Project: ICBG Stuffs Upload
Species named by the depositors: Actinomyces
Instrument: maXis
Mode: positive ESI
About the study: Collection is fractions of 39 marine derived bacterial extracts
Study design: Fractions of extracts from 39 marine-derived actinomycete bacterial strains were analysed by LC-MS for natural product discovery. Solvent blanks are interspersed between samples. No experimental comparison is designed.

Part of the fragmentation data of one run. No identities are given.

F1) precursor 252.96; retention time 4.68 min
strong (>30%): 252.95 234.95 216.93 207.04 206.92 199.93 198.93 193.53 180.91 174.91 169.88 168.92 141.11 134.94 96.94 48.11
medium (5-30%): 196.15 195.91 185.92 152.04 134.92 88.92

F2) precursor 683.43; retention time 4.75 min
strong (>30%): 683.43 640.44 566.34 511.30 498.27 466.28 448.96 383.22 341.36 339.19 158.12 145.56
medium (5-30%): 650.74 607.25 538.32 512.70 480.22 425.19 398.86 355.22 353.08 339.22

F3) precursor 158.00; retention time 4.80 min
strong (>30%): 136.94 135.94 134.95 133.99 125.97 124.98 120.94 116.46 115.96 98.95 97.96 88.95 80.26 68.56
medium (5-30%): 106.96

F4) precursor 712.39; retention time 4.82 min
strong (>30%): 712.38 710.39 695.36 594.29 580.08 512.26 484.11 200.08
medium (5-30%): 480.83 456.00 431.20 413.20 369.17 360.88 350.87 350.13 338.15 286.11 244.06 173.05 171.03 121.09

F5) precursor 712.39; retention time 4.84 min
strong (>30%): 712.38
medium (5-30%): 710.38 694.42 667.39 454.15 408.16 388.10 385.17 366.12 348.17 313.09 311.11 295.89 276.09 266.69 255.06 252.05 243.08 239.04 205.84 174.77 95.06

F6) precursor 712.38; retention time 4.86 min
strong (>30%): 712.38 596.29 585.71 534.76 513.27 504.54 454.17 386.19 324.13 298.16 295.07 286.12 283.18 264.04 253.06 253.03 237.04 225.11 213.07 187.21 166.98 125.27

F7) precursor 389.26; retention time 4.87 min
strong (>30%): 389.25 323.44 319.91 318.49 307.91 303.87 294.89 278.86 248.91 176.90
medium (5-30%): 364.91 349.13 346.90 331.20 311.88 302.88 300.90 281.11 262.16 229.10 173.05 152.95

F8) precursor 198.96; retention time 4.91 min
strong (>30%): 176.98 174.98 156.96
medium (5-30%): 195.91 192.99 164.87 162.97 157.97 150.96 140.96 139.96 139.00 138.95 122.95 120.95 117.68 108.52 102.95 94.94 82.02 78.21 61.59

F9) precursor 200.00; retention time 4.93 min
strong (>30%): 176.98 174.98 156.97 138.95 122.95 120.96
medium (5-30%): 190.89 175.98 160.97 158.99 158.97 151.53 133.45 130.98 125.94 122.87 118.95 117.25 116.98 107.01 97.29 61.51

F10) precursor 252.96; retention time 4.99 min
strong (>30%): 235.95 234.95 198.92
medium (5-30%): 252.95 243.92 236.95 216.94 188.31 186.42 185.90 183.91 173.93 164.46 147.02 139.93 120.19 114.16 101.62 95.77 95.51 70.76 52.22

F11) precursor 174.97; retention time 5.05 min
strong (>30%): 174.97 172.97 171.99 156.96 148.95 144.98 142.99 139.95 138.95 133.98 127.89 125.99 116.93 90.71 68.53
medium (5-30%): 158.97 157.96 147.98 134.77 133.08 120.94 110.98

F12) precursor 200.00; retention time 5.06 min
strong (>30%): 175.97 174.97 174.94 156.96 140.96 138.96 122.95 120.95
medium (5-30%): 195.92 194.99 176.99 175.00 170.96 158.79 157.96 155.06 139.95 134.98 130.70 117.93 94.98 45.44

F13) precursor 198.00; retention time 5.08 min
strong (>30%): 174.97 172.48 158.97 157.96 156.97 146.42 140.96 138.95 120.95 111.03 108.94 73.32 54.69 49.63
medium (5-30%): 192.95 166.52 157.45 152.95 134.94 121.96 102.35 58.95

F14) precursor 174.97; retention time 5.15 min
strong (>30%): 156.96 138.95 134.94 97.99
medium (5-30%): 175.00 174.97 160.92 159.08 158.07 157.97 155.97 150.02 142.99 138.97 134.98 132.08 129.50 125.47 120.95 118.94 80.13 53.43

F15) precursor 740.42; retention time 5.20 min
strong (>30%): 740.42 722.67 702.37 639.34 626.72 523.27 456.18 339.39 227.04
medium (5-30%): 643.24 622.30 617.86 454.15 385.26 381.22 325.04 315.13 266.04 243.05 225.03 183.11 96.75

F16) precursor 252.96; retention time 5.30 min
strong (>30%): 234.95
medium (5-30%): 248.97 236.95 224.03 223.89 216.94 208.91 198.93 193.06 184.96 181.92 180.96 180.92 177.12 172.94 161.02 159.56 151.29 131.97 109.95 97.99 97.71

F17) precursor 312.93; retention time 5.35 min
strong (>30%): 276.91
medium (5-30%): 312.93 309.60 295.92 292.90 279.90 267.42 260.89 258.89 257.14 249.92 238.89 228.10 215.88 212.40 202.94 202.87 202.11 198.94 109.06 95.05 74.02

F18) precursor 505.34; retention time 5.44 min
strong (>30%): 505.34 338.89
medium (5-30%): 503.32 502.21 472.94 454.81 425.23 423.82 421.16 411.11 403.84 381.85 352.87 320.86 313.01 289.05 282.19 279.12 263.05 263.03 197.89 173.38

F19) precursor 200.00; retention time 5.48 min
strong (>30%): 194.91 176.98 174.97 158.97 156.96 140.96 138.95 122.95
medium (5-30%): 195.00 191.94 183.02 177.98 175.98 164.97 139.96 134.95 122.91 116.98 116.93 113.93 106.99 57.18

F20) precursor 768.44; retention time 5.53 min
strong (>30%): 768.45
medium (5-30%): 717.65 667.35 651.40 650.32 598.14 580.72 559.36 520.33 496.32 469.26 452.11 369.22 352.06 311.10 309.18 279.14 243.04 195.04 189.00 155.11 51.88

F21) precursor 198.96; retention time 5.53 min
strong (>30%): 178.97 178.91 177.00 176.98 176.96 174.98 168.96 163.94 160.98 158.97 156.97 145.09 140.96 140.42 139.95 138.95 130.19 120.95 98.33 85.42 78.64 70.77

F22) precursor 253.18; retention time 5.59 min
strong (>30%): 252.96 235.95 234.94 216.93 200.93 198.95 198.93 190.54 127.95
medium (5-30%): 212.93 180.92 177.41 165.95 165.91 150.91 149.07 140.92 131.31 127.01 106.09 93.79 59.25

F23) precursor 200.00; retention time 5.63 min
strong (>30%): 195.88 178.99 176.98 176.96 174.98 158.95 157.96 156.96 147.57 140.96 139.95 136.96 122.95 77.97 77.71 51.84 50.88
medium (5-30%): 181.98 141.03 140.77 138.95 86.19

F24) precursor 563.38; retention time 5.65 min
strong (>30%): 563.37 537.83 462.09
medium (5-30%): 561.38 537.31 514.49 507.52 505.32 486.05 484.31 433.39 427.33 424.31 399.39 347.51 334.84 311.46 269.92 249.13 227.50 135.02 123.04

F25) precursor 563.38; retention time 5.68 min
strong (>30%): 563.37
medium (5-30%): 511.78 497.79 492.76 467.47 462.76 433.28 431.20 411.94 388.84 383.33 359.85 354.84 350.82 338.16 308.98 282.14 280.58 256.02 209.10 139.10 130.28

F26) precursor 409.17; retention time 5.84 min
strong (>30%): 409.16
medium (5-30%): 407.18 368.84 329.98 329.10 314.84 304.84 292.90 290.11 270.92 246.04 236.94 227.94 166.04 162.96 155.00 126.79 124.99 124.87 105.07 88.86 85.79

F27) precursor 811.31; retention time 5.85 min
strong (>30%): 425.14
medium (5-30%): 428.14 427.14 426.14 425.21 424.89
weak (<5%): 630.75 617.76 587.77 429.14 423.48 421.75 416.18 409.16 384.83 378.56 374.31 331.13 330.71 304.26 199.84 168.71

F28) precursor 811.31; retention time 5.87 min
strong (>30%): 426.14 425.14
medium (5-30%): 811.52 790.95 767.65 761.64 716.69 672.02 643.69 592.64 570.41 494.85 452.27 427.15 426.21 409.17 372.93 298.97 181.38 165.11 133.08 102.09

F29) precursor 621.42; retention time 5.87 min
strong (>30%): 621.42 486.06 410.20 409.16
medium (5-30%): 562.82 541.77 515.16 492.77 472.80 456.87 431.82 421.32 411.16 410.16 408.62 372.19 357.87 317.22 293.87 263.09 193.07 149.03

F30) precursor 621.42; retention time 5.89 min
strong (>30%): 621.51 621.41
medium (5-30%): 543.26 532.26 488.81 449.22 440.97 419.13 410.82 405.09 395.83 387.98 385.16 375.83 375.20 364.47 356.83 342.94 339.17 329.24 320.89 163.07

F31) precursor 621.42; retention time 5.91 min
strong (>30%): 621.41 459.25
medium (5-30%): 621.33 619.40 619.31 563.40 563.06 557.46 498.73 486.31 481.35 462.29 444.84 435.02 424.82 410.17 409.16 392.16 348.88 303.02 154.09 94.57

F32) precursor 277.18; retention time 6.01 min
strong (>30%): 235.96 234.95 216.94 71.87
medium (5-30%): 235.21 235.13 230.93 217.93 213.92 212.92 198.93 183.92 178.93 165.90 134.94 117.92 78.45

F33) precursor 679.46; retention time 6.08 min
strong (>30%): 679.45 486.64 389.21 361.17 181.13
medium (5-30%): 679.60 677.41 660.82 660.37 636.40 619.66 539.77 532.30 481.23 469.25 457.74 449.21 327.09 325.16 309.17 242.82 149.45

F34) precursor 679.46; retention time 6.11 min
strong (>30%): 679.47
medium (5-30%): 679.53 675.59 615.24 611.53 573.64 560.08 545.98 537.63 535.28 532.26 523.27 518.26 514.81 486.80 479.27 336.19 320.20 317.31 304.17 133.09 132.98

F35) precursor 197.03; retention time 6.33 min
strong (>30%): 174.97 162.94 156.97 154.03 140.96 138.97 138.95 122.05 121.94 121.03 120.95 118.97 95.05 74.69 65.98 48.47
medium (5-30%): 140.99 123.09 122.95 117.22 116.93 94.04

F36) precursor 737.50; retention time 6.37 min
strong (>30%): 737.50
medium (5-30%): 737.62 735.37 675.39 657.16 629.28 615.86 590.72 588.73 525.75 500.38 497.31 477.79 407.16 407.13 399.24 394.90 388.95 350.86 304.13 235.09 133.08

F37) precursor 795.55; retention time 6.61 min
strong (>30%): 795.55 740.64 688.71 685.65 676.24 651.53 634.73 553.81 545.79 507.01 501.81 460.27 445.37 440.21 430.18 406.96 371.22 332.90 275.13 245.15 203.10 169.10

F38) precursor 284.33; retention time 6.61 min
strong (>30%): 284.34 269.92 252.41 234.80
medium (5-30%): 222.91 209.02 189.28 178.29 82.48 74.32 62.36

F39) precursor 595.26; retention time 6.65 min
strong (>30%): 595.25 226.96
medium (5-30%): 595.36 592.39 519.84 504.80 458.79 446.82 380.13 368.87 360.23 356.90 352.23 231.64 213.08 193.06 184.99 174.08 147.93 123.26 121.06 76.84

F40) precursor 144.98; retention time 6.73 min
strong (>30%): 133.07 131.96 105.95
medium (5-30%): 115.99 105.52 104.29

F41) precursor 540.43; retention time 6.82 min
strong (>30%): 340.32 284.27 283.26
medium (5-30%): 411.15 397.86 395.48 377.97 377.87 343.81 342.32 339.46 338.82 311.85 285.26 233.11 209.62 168.26 149.13 136.73 123.11 102.09 63.90

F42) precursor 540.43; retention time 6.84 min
strong (>30%): 511.24 494.78 433.95 426.27 418.97 397.17 385.15 341.32 340.32 339.48 330.48 304.90 301.92 284.27 283.26 233.09 224.90 218.32 161.13 155.03 106.07 102.09

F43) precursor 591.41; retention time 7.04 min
strong (>30%): 591.41 591.33 589.55 582.93 559.35 551.13 537.77 536.29 529.33 455.82 433.25 397.83 394.85 322.86 315.85 311.20 289.16 233.15 211.34 188.25 184.88 63.47

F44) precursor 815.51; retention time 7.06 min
strong (>30%): 815.52
medium (5-30%): 815.16 813.55 759.65 595.34 507.42 506.78 498.28 494.26 467.82 461.31 398.87 372.89 371.18 319.24 278.00 277.15 271.16 270.97 268.85 227.96 158.97

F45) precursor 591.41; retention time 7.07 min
strong (>30%): 591.44 591.41 352.12 165.09
medium (5-30%): 591.32 563.53 545.32 488.38 474.82 377.27 368.92 347.25 345.21 322.85 322.49 308.23 235.09 213.51 202.99 188.43 135.00 107.10

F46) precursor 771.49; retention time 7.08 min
strong (>30%): 771.48
medium (5-30%): 771.62 767.76 742.68 741.42 685.38 585.83 568.75 529.72 498.79 482.56 443.76 435.24 407.24 392.20 230.11 228.95 226.94 177.16 170.10 158.96 66.07

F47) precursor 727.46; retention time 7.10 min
strong (>30%): 727.46
medium (5-30%): 725.66 724.97 685.45 641.34 549.18 522.36 510.14 499.83 464.77 459.82 403.24 389.26 375.12 363.53 338.67 305.03 274.14 260.14 249.20 242.93 171.07

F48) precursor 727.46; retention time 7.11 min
strong (>30%): 727.46
medium (5-30%): 727.62 685.42 642.39 637.45 609.68 590.17 542.81 504.80 455.32 453.28 385.06 369.25 331.16 303.15 288.91 262.10 242.45 222.10 215.09 173.05 163.10

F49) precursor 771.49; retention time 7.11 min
strong (>30%): 771.59 771.50 638.16 552.29 523.28 477.76 407.24 373.23 362.92 349.11 337.11 322.87 297.68 227.95 226.95 163.04 109.10
medium (5-30%): 502.82 390.19 263.13 224.93 67.65

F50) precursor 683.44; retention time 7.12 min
strong (>30%): 683.43 550.78 526.67 419.23 187.11 137.10
medium (5-30%): 683.36 667.68 637.03 622.35 608.38 523.31 496.79 487.76 373.30 349.27 301.13 259.11 231.77 227.09 145.08 135.00

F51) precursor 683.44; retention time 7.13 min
strong (>30%): 683.43
medium (5-30%): 680.49 678.72 619.40 597.34 556.78 475.68 397.84 331.18 322.87 264.19 257.17 245.15 235.12 228.13 216.89 212.13 186.09 184.10 183.13 180.43 90.98

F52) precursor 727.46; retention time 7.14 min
strong (>30%): 727.46 515.65
medium (5-30%): 692.47 686.44 581.73 544.61 535.79 505.36 492.73 468.89 449.15 447.29 435.22 434.82 352.23 303.13 271.15 258.06 223.12 215.10 177.16 148.05

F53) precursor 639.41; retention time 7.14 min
strong (>30%): 639.41
medium (5-30%): 621.14 554.30 549.72 489.31 424.80 415.65 410.86 402.99 392.88 361.27 346.40 339.13 336.86 331.16 306.86 301.16 301.14 216.10 199.10 153.10 138.68

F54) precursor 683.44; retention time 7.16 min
strong (>30%): 683.43 597.32
medium (5-30%): 681.40 680.48 673.41 639.38 535.25 507.35 432.81 417.39 347.25 339.15 330.24 315.17 298.94 235.13 233.12 210.95 209.62 199.09 186.35 105.07

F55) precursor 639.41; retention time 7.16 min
strong (>30%): 639.41
medium (5-30%): 639.66 639.55 639.48 554.32 553.32 467.80 415.85 392.88 391.22 381.85 369.83 337.24 333.14 311.19 306.86 303.16 267.14 245.71 201.07 175.11 129.05

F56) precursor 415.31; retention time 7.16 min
strong (>30%): 415.30 123.08
medium (5-30%): 415.34 415.20 413.00 371.27 359.25 346.24 305.21 303.30 302.88 302.15 282.86 257.12 221.15 218.88 209.10 208.96 148.12 124.12 123.21
weak (<5%): 123.23

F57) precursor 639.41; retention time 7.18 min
strong (>30%): 639.41
medium (5-30%): 602.37 601.37 582.08 553.30 513.29 505.77 481.71 413.81 396.82 384.17 303.15 273.14 255.68 227.13 226.95 215.08 199.09 184.10 162.07 132.43 96.35

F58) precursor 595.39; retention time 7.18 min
strong (>30%): 595.38
medium (5-30%): 579.34 559.89 470.25 447.27 424.20 422.78 365.22 346.20 338.10 330.88 322.44 287.14 263.81 263.11 259.11 252.14 243.03 200.09 163.08 125.05 85.40

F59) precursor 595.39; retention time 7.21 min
strong (>30%): 595.39
medium (5-30%): 511.26 510.28 509.29 487.32 403.25 380.23 347.15 346.18 315.64 297.11 287.15 283.24 264.13 251.09 243.13 183.10 161.11 142.06 113.66 113.06 59.46

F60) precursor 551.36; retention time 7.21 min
strong (>30%): 551.44 551.35
medium (5-30%): 549.30 548.34 516.26 495.89 492.30 487.41 485.78 465.26 465.23 353.27 314.85 230.94 218.09 181.06 156.08 144.04 135.11 125.06 111.04 62.06

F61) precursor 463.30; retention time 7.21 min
strong (>30%): 463.30 235.13 156.07
medium (5-30%): 461.29 453.23 405.33 390.28 333.23 329.20 307.14 275.60 273.16 264.19 253.91 247.20 243.12 201.87 196.02 194.08 149.13 129.05 117.80

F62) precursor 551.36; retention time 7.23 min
strong (>30%): 551.35
medium (5-30%): 548.33 466.26 465.24 426.82 425.23 422.83 344.85 296.15 235.13 188.05 182.69 157.08 156.07 127.04 122.47 115.96 112.05 111.04 110.58 94.36 92.42

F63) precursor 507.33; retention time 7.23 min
strong (>30%): 507.33
medium (5-30%): 507.40 505.32 496.66 491.01 421.21 418.71 402.80 400.80 381.20 361.27 318.85 279.19 259.12 243.12 237.89 233.55 225.11 220.93 155.06 143.06 128.67
